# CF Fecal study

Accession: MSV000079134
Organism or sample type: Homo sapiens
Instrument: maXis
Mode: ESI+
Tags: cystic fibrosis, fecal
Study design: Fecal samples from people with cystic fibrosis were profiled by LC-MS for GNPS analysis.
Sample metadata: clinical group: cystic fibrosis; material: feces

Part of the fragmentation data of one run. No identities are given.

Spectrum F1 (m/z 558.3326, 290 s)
[102.0660, 118] [124.0803, 112] [133.0855, 574] [134.0891, 89] [177.1122, 401] [199.1245, 131] [221.1369, 200] [243.1515, 159] [265.1633, 111] [295.6907, 123]
[538.3251, 156] [538.8258, 148] [546.8412, 851] [547.3423, 1000] [547.8414, 521] [548.3438, 213] [549.3183, 186] [549.8209, 110] [555.3539, 956] [555.8549, 839]
[556.3566, 437] [558.3311, 130]

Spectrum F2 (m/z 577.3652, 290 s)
[102.0669, 92] [124.0794, 73] [133.0857, 228] [146.0918, 31] [155.0990, 66] [177.1113, 119] [199.1231, 50] [221.1383, 93] [243.1502, 60] [265.1634, 29]
[295.6914, 65] [317.7032, 76] [524.8311, 36] [560.3394, 143] [560.8414, 61] [561.3435, 35] [568.8524, 927] [569.3554, 621] [569.8565, 166] [570.3561, 49]
[571.3287, 47] [577.3669, 1000]

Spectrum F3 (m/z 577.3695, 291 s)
[102.0665, 91] [124.0802, 59] [133.0860, 448] [134.0881, 23] [146.0927, 29] [155.0982, 47] [177.1114, 167] [221.1374, 59] [243.1501, 24] [265.1639, 36]
[295.6894, 27] [546.8399, 26] [560.3384, 70] [560.8391, 50] [561.3426, 19] [568.8549, 748] [569.3568, 454] [569.8571, 131] [570.3581, 51] [570.8541, 18]
[571.3290, 27] [577.3679, 1000]

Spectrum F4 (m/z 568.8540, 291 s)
[102.0658, 91] [117.0907, 118] [124.0780, 227] [133.0857, 1000] [134.0861, 95] [155.0985, 109] [175.1003, 95] [177.1104, 731] [199.1251, 264] [221.1368, 383]
[243.1488, 321] [252.1653, 103] [265.1609, 244] [295.6882, 230] [309.1939, 136] [353.2148, 130] [524.8308, 121] [546.8381, 135] [560.3371, 381] [560.8411, 230]
[561.3408, 113] [568.8525, 826]

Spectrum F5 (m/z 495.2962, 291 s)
[102.0647, 139] [124.0800, 169] [133.0846, 426] [145.0492, 1000] [146.0923, 149] [177.1114, 399] [199.1221, 144] [221.1389, 160] [233.0997, 155] [243.1520, 271]
[252.1632, 186] [265.1640, 243] [295.6859, 233] [317.7012, 153] [428.2590, 223] [436.7733, 488] [437.2758, 237] [477.7784, 319] [478.2773, 286] [486.7784, 409]
[487.2853, 187] [495.2943, 567]

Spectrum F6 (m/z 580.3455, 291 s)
[102.0677, 112] [124.0794, 106] [133.0853, 530] [177.1115, 310] [199.1233, 62] [221.1370, 179] [243.1508, 67] [265.1630, 79] [295.6878, 61] [560.3375, 115]
[560.8426, 105] [561.3419, 79] [568.8546, 1000] [569.3559, 659] [569.8553, 428] [570.3542, 128] [571.3290, 83] [571.8258, 65] [577.3669, 894] [577.8683, 833]
[578.3696, 572] [580.3454, 127]

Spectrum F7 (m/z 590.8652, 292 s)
[102.0664, 98] [124.0803, 121] [133.0859, 653] [155.0977, 208] [177.1112, 487] [178.1174, 112] [199.1227, 172] [221.1370, 622] [239.1493, 130] [243.1497, 192]
[265.1671, 203] [274.1777, 114] [287.1845, 122] [295.6879, 200] [296.1972, 97] [309.1910, 176] [353.2170, 160] [397.2434, 152] [546.8407, 93] [582.3551, 430]
[582.8518, 256] [590.8661, 1000]

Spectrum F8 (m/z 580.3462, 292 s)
[124.0810, 113] [133.0850, 397] [146.0918, 76] [155.0975, 89] [177.1115, 266] [199.1237, 112] [221.1355, 156] [243.1482, 73] [265.1648, 96] [295.6916, 76]
[560.3337, 147] [560.8400, 151] [568.8525, 928] [569.3551, 741] [569.8550, 402] [570.3564, 115] [571.3313, 101] [571.8311, 87] [577.3674, 1000] [577.8672, 674]
[578.3698, 556] [580.3460, 150]

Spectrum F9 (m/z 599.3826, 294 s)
[102.0669, 69] [124.0797, 87] [131.0695, 21] [133.0861, 407] [134.0887, 26] [146.0934, 33] [155.0985, 48] [177.1117, 176] [178.1140, 17] [199.1260, 21]
[221.1374, 60] [243.1509, 22] [265.1649, 31] [582.3524, 55] [582.8555, 22] [583.3538, 18] [590.8676, 658] [591.3694, 361] [591.8703, 133] [592.3681, 28]
[593.3436, 19] [599.3809, 1000]

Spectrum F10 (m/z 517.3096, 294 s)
[102.0660, 153] [133.0849, 396] [145.0498, 1000] [146.0522, 134] [155.0977, 144] [177.1113, 249] [221.1374, 261] [243.1495, 134] [295.6909, 143] [301.6721, 120]
[317.7037, 173] [345.6953, 137] [450.2729, 270] [458.7855, 331] [459.2918, 259] [459.7962, 122] [499.7899, 306] [500.2877, 201] [508.7950, 518] [509.2946, 300]
[509.8004, 146] [517.3091, 797]

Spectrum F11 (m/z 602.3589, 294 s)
[102.0670, 86] [124.0808, 61] [133.0856, 407] [155.0985, 49] [177.1112, 215] [199.1240, 53] [221.1386, 70] [265.1629, 43] [309.1899, 43] [582.3530, 85]
[582.8536, 73] [583.3531, 36] [590.8659, 578] [591.3688, 370] [591.8693, 219] [592.3694, 61] [592.8740, 40] [593.8453, 40] [599.3798, 1000] [599.8824, 593]
[600.3846, 472] [602.3597, 64]

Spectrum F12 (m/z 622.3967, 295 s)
[102.0666, 129] [111.0724, 37] [124.0802, 110] [131.0707, 29] [133.0859, 670] [134.0885, 28] [146.0936, 47] [155.0986, 81] [175.0953, 29] [177.1116, 249]
[221.1372, 74] [243.1506, 35] [265.1638, 31] [295.6913, 54] [317.7011, 29] [604.3661, 83] [604.8632, 29] [612.8809, 1000] [613.3829, 442] [613.8822, 222]
[614.3842, 75] [622.3959, 441]

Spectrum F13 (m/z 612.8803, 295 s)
[102.0664, 90] [124.0814, 125] [133.0861, 559] [177.1121, 416] [178.1158, 168] [199.1265, 72] [221.1370, 240] [243.1542, 137] [252.1658, 134] [265.1640, 133]
[295.6880, 223] [309.1909, 101] [317.6997, 135] [339.7165, 108] [397.2439, 136] [579.2997, 67] [590.8653, 97] [592.3831, 77] [604.3670, 247] [604.8717, 149]
[605.3692, 69] [612.8803, 1000]

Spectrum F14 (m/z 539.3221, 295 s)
[99.0439, 79] [102.0667, 113] [124.0813, 114] [133.0856, 387] [145.0500, 870] [146.0532, 81] [177.1130, 156] [221.1376, 157] [233.1034, 109] [243.1556, 91]
[274.1782, 92] [317.7018, 94] [480.8004, 276] [481.3011, 124] [481.8086, 93] [521.8040, 243] [522.3041, 143] [522.8019, 131] [530.8088, 176] [531.3114, 254]
[531.8138, 136] [539.3245, 1000]

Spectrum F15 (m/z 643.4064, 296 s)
[102.0666, 52] [111.0709, 26] [124.0791, 45] [131.0704, 16] [133.0859, 351] [134.0897, 18] [146.0930, 22] [155.0992, 43] [175.0942, 20] [177.1115, 118]
[178.1148, 13] [221.1376, 36] [265.1630, 20] [295.6890, 14] [333.0620, 70] [334.0661, 14] [626.3825, 23] [634.8926, 324] [635.3948, 186] [635.8953, 71]
[636.3935, 21] [643.4079, 1000]

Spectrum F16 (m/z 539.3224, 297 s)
[102.0671, 175] [124.0790, 121] [133.0851, 250] [145.0492, 869] [177.1116, 221] [189.0779, 92] [221.1382, 145] [230.1513, 83] [243.1510, 129] [295.6874, 78]
[317.7047, 138] [318.1978, 78] [339.7181, 102] [472.2885, 103] [480.8009, 317] [481.2991, 106] [521.8068, 200] [522.3047, 174] [530.8105, 373] [531.3127, 206]
[531.8127, 110] [539.3228, 1000]

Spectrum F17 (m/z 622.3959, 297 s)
[102.0663, 168] [111.0713, 46] [124.0792, 107] [131.0696, 49] [133.0855, 546] [146.0920, 37] [155.0978, 87] [175.0985, 33] [177.1113, 303] [221.1373, 93]
[243.1462, 49] [265.1637, 37] [274.1780, 36] [339.7140, 35] [604.3656, 75] [604.8647, 48] [612.8805, 1000] [613.3823, 476] [613.8813, 296] [614.3817, 114]
[615.3575, 35] [622.3972, 683]

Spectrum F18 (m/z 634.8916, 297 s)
[102.0642, 139] [124.0799, 135] [133.0856, 543] [146.0923, 94] [155.0977, 126] [175.0954, 116] [177.1108, 676] [199.1263, 143] [221.1365, 188] [243.1524, 171]
[265.1645, 260] [274.1767, 89] [295.6875, 135] [296.1934, 132] [309.1824, 161] [317.7031, 218] [383.7427, 101] [427.7747, 103] [612.8724, 97] [626.3818, 301]
[626.8812, 198] [634.8901, 1000]

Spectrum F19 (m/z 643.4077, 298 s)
[102.0669, 65] [124.0796, 59] [131.0696, 22] [133.0860, 273] [134.0897, 17] [146.0939, 33] [155.0982, 51] [168.1069, 14] [175.0950, 12] [177.1118, 113]
[221.1367, 31] [265.1633, 14] [295.6874, 11] [333.0618, 16] [353.2180, 13] [626.3791, 21] [634.8937, 296] [635.3938, 162] [635.8958, 74] [636.3980, 21]
[637.3691, 12] [643.4073, 1000]

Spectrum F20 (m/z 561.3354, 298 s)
[102.0675, 77] [124.0797, 59] [133.0854, 255] [145.0491, 506] [146.0544, 65] [146.0918, 73] [177.1111, 114] [221.1352, 90] [243.1464, 64] [265.1656, 91]
[274.1786, 53] [295.6884, 62] [317.7051, 81] [502.8151, 115] [503.3116, 122] [543.8149, 239] [544.3146, 110] [544.8193, 55] [552.8228, 262] [553.3220, 195]
[553.8257, 61] [561.3339, 1000]

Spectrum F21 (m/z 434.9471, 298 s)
[102.0668, 206] [124.0796, 131] [133.0854, 1000] [146.0929, 120] [155.0978, 330] [166.0899, 80] [168.1068, 111] [177.1121, 868] [178.1163, 82] [190.1160, 80]
[199.1248, 509] [221.1373, 634] [243.1500, 322] [265.1629, 293] [287.1751, 83] [295.6873, 76] [309.1907, 97] [353.2122, 128] [397.2416, 83] [417.9162, 96]
[423.9313, 214] [424.2614, 91]

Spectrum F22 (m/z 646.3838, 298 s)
[102.0670, 71] [117.0900, 23] [124.0790, 60] [133.0854, 272] [146.0949, 28] [155.0985, 40] [175.0957, 20] [177.1114, 149] [221.1369, 65] [265.1625, 33]
[295.6897, 29] [397.2483, 24] [612.8661, 20] [634.8912, 402] [635.3932, 234] [635.8941, 140] [636.3904, 45] [637.3719, 26] [643.4069, 1000] [643.9075, 642]
[644.4075, 390] [646.3811, 46]

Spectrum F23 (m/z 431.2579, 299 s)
[102.0649, 97] [124.0796, 132] [133.0849, 733] [142.0908, 84] [146.0913, 82] [155.0983, 367] [159.0976, 84] [168.1069, 126] [177.1104, 1000] [178.1176, 87]
[199.1222, 571] [219.1266, 76] [221.1371, 531] [243.1506, 441] [265.1634, 220] [270.8378, 91] [287.1820, 74] [309.1898, 151] [353.2133, 141] [415.2500, 75]
[418.2689, 62] [423.9282, 84]

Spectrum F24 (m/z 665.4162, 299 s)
[102.0665, 37] [111.0714, 8] [117.0907, 8] [124.0799, 32] [131.0681, 10] [133.0855, 204] [134.0898, 13] [146.0923, 19] [155.0990, 46] [175.0960, 16]
[177.1115, 83] [199.1266, 11] [221.1365, 32] [265.1629, 11] [648.3902, 11] [648.8881, 11] [656.9058, 208] [657.4062, 121] [657.9088, 55] [658.4064, 21]
[658.9164, 10] [665.4203, 1000]

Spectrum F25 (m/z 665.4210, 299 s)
[102.0669, 46] [111.0729, 12] [113.0598, 10] [117.0894, 12] [124.0801, 51] [131.0694, 17] [133.0857, 251] [134.0882, 20] [146.0917, 45] [155.0982, 53]
[175.0950, 19] [177.1122, 103] [178.1146, 15] [199.1251, 10] [221.1360, 27] [265.1648, 17] [648.3903, 11] [656.9067, 231] [657.4058, 108] [657.9106, 63]
[658.4046, 18] [665.4204, 1000]

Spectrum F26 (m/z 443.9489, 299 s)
[102.0673, 146] [124.0811, 151] [133.0850, 869] [146.0934, 113] [155.0980, 339] [177.1107, 1000] [178.1150, 101] [199.1247, 422] [221.1373, 565] [222.1362, 98]
[243.1504, 260] [265.1651, 236] [266.1652, 98] [274.1758, 99] [287.1779, 124] [309.1883, 105] [353.2123, 102] [397.2404, 139] [398.3439, 93] [428.3142, 705]
[429.3237, 111] [430.3292, 146]

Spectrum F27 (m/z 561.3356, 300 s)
[99.0429, 84] [102.0660, 177] [124.0802, 166] [133.0868, 271] [145.0491, 560] [177.1115, 205] [199.1250, 104] [233.1012, 79] [295.6899, 127] [317.7011, 91]
[318.2035, 74] [494.3016, 112] [500.2885, 78] [502.8138, 198] [503.3094, 123] [543.8158, 220] [544.3219, 109] [544.8245, 95] [552.8221, 380] [553.3267, 248]
[553.8262, 97] [561.3345, 1000]

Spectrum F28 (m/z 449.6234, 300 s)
[102.0663, 91] [124.0800, 81] [133.0856, 374] [146.0928, 77] [155.0981, 130] [168.1050, 54] [175.0949, 44] [177.1117, 430] [199.1235, 199] [221.1381, 351]
[243.1505, 192] [265.1643, 181] [309.1902, 78] [353.2154, 48] [397.2445, 42] [430.3317, 1000] [431.3337, 249] [432.3389, 54] [432.9268, 46] [438.2733, 198]
[438.9441, 46] [443.9490, 41]

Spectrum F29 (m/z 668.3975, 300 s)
[102.0660, 86] [124.0786, 61] [131.0696, 27] [133.0852, 254] [134.0885, 28] [146.0915, 35] [155.0972, 69] [177.1113, 170] [199.1232, 29] [221.1376, 49]
[265.1634, 27] [317.7029, 27] [648.8967, 26] [656.9039, 196] [657.4064, 208] [657.9083, 130] [658.4099, 40] [659.3780, 27] [665.4193, 1000] [665.9206, 796]
[666.4220, 417] [668.3958, 69]

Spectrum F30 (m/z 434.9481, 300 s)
[102.0664, 192] [124.0801, 112] [131.0684, 75] [133.0847, 645] [146.0924, 113] [155.0983, 330] [166.0899, 60] [177.1111, 1000] [178.1134, 78] [199.1246, 404]
[200.1259, 94] [208.1409, 78] [221.1383, 869] [230.1529, 104] [243.1493, 382] [256.1534, 61] [265.1635, 302] [295.6894, 122] [309.1891, 132] [353.2148, 152]
[423.9275, 139] [429.2727, 75]
